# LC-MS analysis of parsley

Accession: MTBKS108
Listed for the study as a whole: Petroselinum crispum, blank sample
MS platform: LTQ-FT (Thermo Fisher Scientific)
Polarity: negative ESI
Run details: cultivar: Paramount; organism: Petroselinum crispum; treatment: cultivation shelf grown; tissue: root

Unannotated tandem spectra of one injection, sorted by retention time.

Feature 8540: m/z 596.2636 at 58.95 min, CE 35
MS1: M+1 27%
dominant [over 50%] | 254.0419, 272.2037, 564.3035
major [20 to 50%] | 306.0659, 323.2347, 578.3257
minor [5 to 20%] | 179.0703, 209.9920, 288.1770, 304.1673, 435.2848, 467.3329, 468.2083, 534.1951, 546.3614, 552.2397, 560.3831, 563.4318
trace [up to 5%] | 291.2872, 335.0978, 450.1895, 562.2001

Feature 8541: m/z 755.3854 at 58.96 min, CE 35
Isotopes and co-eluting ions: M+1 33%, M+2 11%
dominant [over 50%] | 711.4400
trace [up to 5%] | 709.2050, 737.0511

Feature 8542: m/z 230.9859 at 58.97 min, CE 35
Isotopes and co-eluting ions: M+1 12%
dominant [over 50%] | 180.9471, 185.0503, 213.2062
major [20 to 50%] | 157.0054, 169.1754, 171.0548, 173.0045, 173.8931, 186.8073, 216.0748
minor [5 to 20%] | 96.9251, 107.0785, 160.0353, 187.9981, 190.8935, 194.8046, 197.1413, 199.0431, 204.1046, 211.0553, 212.1969, 214.9611

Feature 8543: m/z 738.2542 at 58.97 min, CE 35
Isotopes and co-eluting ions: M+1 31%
dominant [over 50%] | 403.2311, 721.3004
major [20 to 50%] | 447.3339, 695.4117
minor [5 to 20%] | 254.2135, 306.3076, 351.2384, 359.2277, 385.1823, 404.3744, 414.3735, 465.2025, 481.2367, 564.8109, 565.4623, 577.2922, 583.3815, 621.3664, 639.5079, 677.3411, 679.3506, 703.2904

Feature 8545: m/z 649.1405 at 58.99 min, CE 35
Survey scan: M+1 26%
dominant [over 50%] | 605.3630
minor [5 to 20%] | 272.0889, 602.7271, 630.5573, 631.7888
trace [up to 5%] | 275.3063, 287.9095, 318.0360, 364.3669, 375.3217, 417.1532, 451.5367, 500.0268, 519.7975, 547.4408, 568.4351, 579.8015, 588.3898, 589.4510, 603.5566, 613.3208, 626.9374

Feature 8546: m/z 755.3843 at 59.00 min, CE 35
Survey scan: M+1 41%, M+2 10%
dominant [over 50%] | 711.4864
trace [up to 5%] | 709.2199, 712.1129, 737.3421

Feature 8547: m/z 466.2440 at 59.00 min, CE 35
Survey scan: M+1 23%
dominant [over 50%] | 316.3102
trace [up to 5%] | 262.1407, 288.2750, 334.3159, 370.2562, 386.0569, 420.4707, 421.8165, 434.1325, 448.5241

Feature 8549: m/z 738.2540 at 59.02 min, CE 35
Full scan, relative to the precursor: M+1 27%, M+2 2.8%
dominant [over 50%] | 306.1536, 403.1860, 447.1511, 565.3317, 695.3436, 703.2723, 721.4294
major [20 to 50%] | 307.0429, 369.2908, 414.2288, 429.2585, 466.2345, 621.4544, 639.4817, 643.2704, 677.4434, 679.3942, 720.7757
minor [5 to 20%] | 563.9986, 641.2457, 678.2640, 717.4704

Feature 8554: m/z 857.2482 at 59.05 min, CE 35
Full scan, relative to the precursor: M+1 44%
dominant [over 50%] | 813.4757
minor [5 to 20%] | 463.4008, 538.1975, 602.9459, 640.6513, 682.7168, 738.5518, 739.7418, 743.6057, 820.2117, 821.5704, 824.7945, 830.0497, 838.5144, 839.3555
trace [up to 5%] | 575.2792, 587.4808, 588.6978, 680.4815, 694.1365, 727.3956, 834.8831

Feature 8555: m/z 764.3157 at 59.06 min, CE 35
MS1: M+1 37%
dominant [over 50%] | 506.2165
minor [5 to 20%] | 488.2311, 720.3662
trace [up to 5%] | 238.1883, 256.2616, 454.2557, 472.3521, 746.1216, 746.8106

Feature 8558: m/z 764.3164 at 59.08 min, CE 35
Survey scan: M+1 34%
dominant [over 50%] | 506.2370
minor [5 to 20%] | 488.2498
trace [up to 5%] | 238.1190, 256.1927, 454.2697, 472.3639, 720.3593, 746.3550

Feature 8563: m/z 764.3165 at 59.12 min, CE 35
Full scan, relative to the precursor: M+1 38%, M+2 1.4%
dominant [over 50%] | 506.2066
minor [5 to 20%] | 488.2477
trace [up to 5%] | 238.2172, 256.1148, 325.1127, 428.3817, 454.2646, 472.3333, 720.3540, 746.3995

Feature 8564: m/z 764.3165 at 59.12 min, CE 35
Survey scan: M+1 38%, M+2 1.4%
dominant [over 50%] | 506.2441
major [20 to 50%] | 507.2899
minor [5 to 20%] | 256.1894, 454.2750, 488.2563, 489.1906, 720.4391, 746.3390
trace [up to 5%] | 238.0498, 325.2012, 343.2664, 436.3163, 472.3462, 473.2505, 635.3028, 668.4584, 702.6733, 721.4603, 747.3502

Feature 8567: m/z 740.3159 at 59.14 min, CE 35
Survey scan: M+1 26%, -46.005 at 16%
dominant [over 50%] | 696.4809, 722.4573
major [20 to 50%] | 467.2953, 678.4616
minor [5 to 20%] | 254.0695, 272.1196, 423.3382, 544.2332, 567.4601, 611.4356, 664.4299
trace [up to 5%] | 288.2612, 306.1159, 307.8096, 415.2245, 564.0936, 571.8913, 588.4391, 663.8191, 679.6815, 704.4099, 721.7937

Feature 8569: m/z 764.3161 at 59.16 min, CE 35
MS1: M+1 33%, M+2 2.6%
dominant [over 50%] | 506.2365
major [20 to 50%] | 507.2471
minor [5 to 20%] | 256.1446, 454.3075, 472.3207, 488.2659, 489.2826, 746.3233, 747.3263
trace [up to 5%] | 238.1522, 257.0770, 325.1643, 343.1495, 377.2245, 436.2817, 455.3773, 473.3286, 703.1912, 720.3564, 721.4972

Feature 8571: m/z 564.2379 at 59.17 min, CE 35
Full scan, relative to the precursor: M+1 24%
dominant [over 50%] | 269.1176, 270.1663, 306.1864
major [20 to 50%] | 254.1406, 272.1702, 420.3055, 432.1490, 546.1844
minor [5 to 20%] | 208.9446, 209.9163, 226.2438, 312.3240, 353.0317, 410.3956, 412.3080, 431.4261, 444.3650, 484.3081, 486.3495, 520.2896, 530.3547, 534.2393

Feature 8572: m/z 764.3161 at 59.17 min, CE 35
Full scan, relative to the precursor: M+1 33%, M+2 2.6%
dominant [over 50%] | 506.2439, 507.2220, 508.2274
minor [5 to 20%] | 256.0528, 472.3124, 488.2637, 489.2678, 490.2742, 722.4652, 747.3873, 748.4343
trace [up to 5%] | 257.1798, 343.0801, 411.2223, 454.2510, 455.2986, 473.2747, 474.3344, 636.3445, 637.2619, 704.4053, 721.3887

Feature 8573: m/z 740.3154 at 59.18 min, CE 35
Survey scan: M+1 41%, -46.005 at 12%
dominant [over 50%] | 696.3478, 722.4228
major [20 to 50%] | 467.1887
minor [5 to 20%] | 254.1213, 272.1700, 423.3127, 544.3055, 567.5750, 611.2643, 664.3427, 678.4821
trace [up to 5%] | 306.1890, 415.2705, 481.3953, 564.3790, 566.8962, 588.4328, 622.2685, 660.3334, 696.9550, 704.4603, 721.8094

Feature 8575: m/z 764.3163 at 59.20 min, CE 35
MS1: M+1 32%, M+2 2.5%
dominant [over 50%] | 506.2337
minor [5 to 20%] | 256.1855, 472.1507, 488.2439, 507.2974, 720.4254, 746.4144
trace [up to 5%] | 238.1486, 257.1591, 325.3041, 343.2278, 454.3198, 470.1855, 473.3374, 489.3054, 721.5119, 747.3930

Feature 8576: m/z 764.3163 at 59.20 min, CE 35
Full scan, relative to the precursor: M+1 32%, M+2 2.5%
dominant [over 50%] | 507.2686, 508.3147
major [20 to 50%] | 506.2512
minor [5 to 20%] | 256.1253, 454.3247, 472.2856, 488.2725, 489.4222, 490.4052, 722.3918, 748.3534
trace [up to 5%] | 238.1995, 257.0121, 258.1075, 344.1423, 455.2969, 456.2545, 473.2852, 474.2771, 721.1716, 730.3757, 747.2054

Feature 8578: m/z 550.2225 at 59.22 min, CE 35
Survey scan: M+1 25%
dominant [over 50%] | 306.1904
minor [5 to 20%] | 254.0460, 271.9813, 532.1085
trace [up to 5%] | 210.1684, 220.0638, 251.1456, 288.1149, 316.3253, 384.2733, 400.8019, 421.3922, 454.4189, 468.7479, 472.0172, 488.0829, 498.5359, 506.2094, 518.4484, 520.4296, 530.6281, 536.1979

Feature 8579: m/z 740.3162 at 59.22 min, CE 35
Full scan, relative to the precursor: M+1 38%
dominant [over 50%] | 696.4412, 722.3267
major [20 to 50%] | 467.3044
minor [5 to 20%] | 254.1488, 272.2039, 423.3290, 544.2356, 567.4803, 611.4384, 664.4727, 678.4389
trace [up to 5%] | 306.1463, 308.1952, 535.4767, 564.3470, 566.3951, 581.4952, 608.7842, 610.8274, 641.7983, 646.6102, 679.7269

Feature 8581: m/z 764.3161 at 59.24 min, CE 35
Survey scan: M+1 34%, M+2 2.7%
dominant [over 50%] | 506.2487, 507.2406, 508.2655
minor [5 to 20%] | 255.9828, 472.4225, 473.3289, 488.4063, 489.2789, 490.3008, 721.3975, 722.4248, 747.4460, 748.4417
trace [up to 5%] | 238.0941, 257.0990, 258.2260, 343.2831, 454.2723, 455.2081, 456.2892, 474.2911, 687.3276

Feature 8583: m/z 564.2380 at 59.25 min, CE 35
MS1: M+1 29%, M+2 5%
dominant [over 50%] | 254.0880, 269.0654, 270.0588, 521.2943, 547.5373
major [20 to 50%] | 251.0381, 272.2445, 305.9317, 307.3252, 432.0702, 433.2604, 469.4752, 477.0676, 479.5497, 519.2282, 546.2275
minor [5 to 20%] | 256.1005, 271.0216, 342.3367, 417.3316, 494.9964, 537.4749

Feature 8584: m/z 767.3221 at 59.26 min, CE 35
dominant [over 50%] | 508.3223, 509.2678
major [20 to 50%] | 507.2565
minor [5 to 20%] | 474.3444, 490.2120, 491.2874, 506.2681, 705.4733, 723.4258, 749.4699
trace [up to 5%] | 256.2695, 257.1400, 362.2185, 454.2225, 455.5306, 456.3918, 457.3690, 472.2698, 473.3705, 721.6298, 735.0388, 748.4435

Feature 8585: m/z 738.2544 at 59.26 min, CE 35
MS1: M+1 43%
dominant [over 50%] | 306.2167, 564.2436, 694.1141, 702.3326, 720.1473
major [20 to 50%] | 518.2589, 562.0788, 620.3936, 638.1830, 676.1053, 678.2737
minor [5 to 20%] | 272.0444, 286.1152, 354.3362, 465.1119, 580.3930, 634.2446, 640.4326, 658.4535, 666.0517, 674.2322, 706.5633

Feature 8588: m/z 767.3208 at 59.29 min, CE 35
dominant [over 50%] | 508.2379, 509.2372
major [20 to 50%] | 507.2525
minor [5 to 20%] | 256.1631, 472.3143, 489.1603, 490.2187, 491.3186, 506.1912, 723.4703, 749.3283
trace [up to 5%] | 256.9669, 325.3510, 343.2646, 361.1895, 366.2411, 456.2011, 473.2938, 474.3408, 660.8934, 722.6024, 748.1920

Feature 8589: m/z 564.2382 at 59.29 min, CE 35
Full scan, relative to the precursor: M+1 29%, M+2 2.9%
dominant [over 50%] | 269.1383, 270.0766, 271.0665, 307.1857, 521.3254
major [20 to 50%] | 254.0544, 255.0713, 272.1783, 367.0718, 421.4677, 433.1711, 469.4759, 479.3006, 547.2963
minor [5 to 20%] | 285.9543, 292.2687, 306.1359, 482.3323, 491.0627, 503.3096, 519.5787, 531.4722

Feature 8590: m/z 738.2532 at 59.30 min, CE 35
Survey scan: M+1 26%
dominant [over 50%] | 518.2798, 693.9855, 720.2655
major [20 to 50%] | 306.0563, 562.2489, 564.2367, 676.1884, 678.3912, 690.4257, 702.2818
minor [5 to 20%] | 272.1211, 395.3572, 447.0054, 550.1596, 602.2503, 604.3902, 620.3586, 634.1638, 638.2918, 648.2685, 660.3065, 694.6906

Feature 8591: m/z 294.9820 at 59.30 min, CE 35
dominant [over 50%] | 230.9352
minor [5 to 20%] | 251.1802
trace [up to 5%] | 223.1417, 277.1310
